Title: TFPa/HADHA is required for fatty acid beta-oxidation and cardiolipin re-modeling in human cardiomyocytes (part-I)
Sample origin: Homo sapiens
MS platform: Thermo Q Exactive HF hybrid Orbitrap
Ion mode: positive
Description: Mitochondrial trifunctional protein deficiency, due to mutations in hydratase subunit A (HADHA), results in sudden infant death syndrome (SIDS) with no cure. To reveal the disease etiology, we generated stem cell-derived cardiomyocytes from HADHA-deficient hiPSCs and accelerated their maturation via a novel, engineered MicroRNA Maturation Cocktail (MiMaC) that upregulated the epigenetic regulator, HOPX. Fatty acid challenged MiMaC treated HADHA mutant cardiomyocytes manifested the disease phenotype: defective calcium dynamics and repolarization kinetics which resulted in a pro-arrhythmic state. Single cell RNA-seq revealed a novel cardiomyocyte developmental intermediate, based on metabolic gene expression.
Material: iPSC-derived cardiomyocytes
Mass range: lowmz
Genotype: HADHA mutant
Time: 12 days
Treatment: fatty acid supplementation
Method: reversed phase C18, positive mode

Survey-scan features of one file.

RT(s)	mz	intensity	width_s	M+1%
566	794.7150	4.5e5	10	-
566	938.8173	4.4e5	8	74
566	213.1910	3.8e5	11	-
566	975.7407	3.0e5	6	84
566	415.2116	1.8e5	3	-
566	190.0499	1.8e5	2	-
566	952.8321	3.4e5	6	59
566	863.7892	2.5e5	5	-
566	876.8005	2.1e5	10	74
566	750.5581	2.0e5	9	65
567	135.0838	5.5e5	10	-
567	142.0040	2.4e5	10	-
568	797.7857	2.8e5	5	-
569	130.1532	2.2e5	3	-
571	575.5038	4.2e5	9	41
571	902.8171	3.2e5	7	-
571	792.7079	2.3e6	11	57
571	214.1019	1.0e6	38	-
571	135.0838	5.6e5	9	-
571	862.7856	3.9e5	9	-
571	130.1643	3.1e5	25	-
571	149.0315	2.5e5	4	-
572	601.5192	2.3e6	6	44
572	888.8020	5.4e5	13	66
572	824.6825	5.2e5	14	-
572	979.8518	3.1e5	6	-
572	279.1737	1.9e5	2	-
573	214.1053	3.8e5	21	-
573	214.0706	2.9e5	19	-
574	996.8022	2.1e6	4	74
574	820.7306	7.2e5	13	-
574	964.8331	5.1e5	13	65
574	1001.7577	4.4e5	4	69
574	1022.8174	3.6e5	4	89
574	130.1532	2.6e5	5	-
574	599.5037	2.3e5	6	-
574	970.7863	1.4e6	6	68
574	978.8478	3.9e5	15	-
574	975.7416	3.1e5	7	-
574	627.5352	2.2e5	7	34
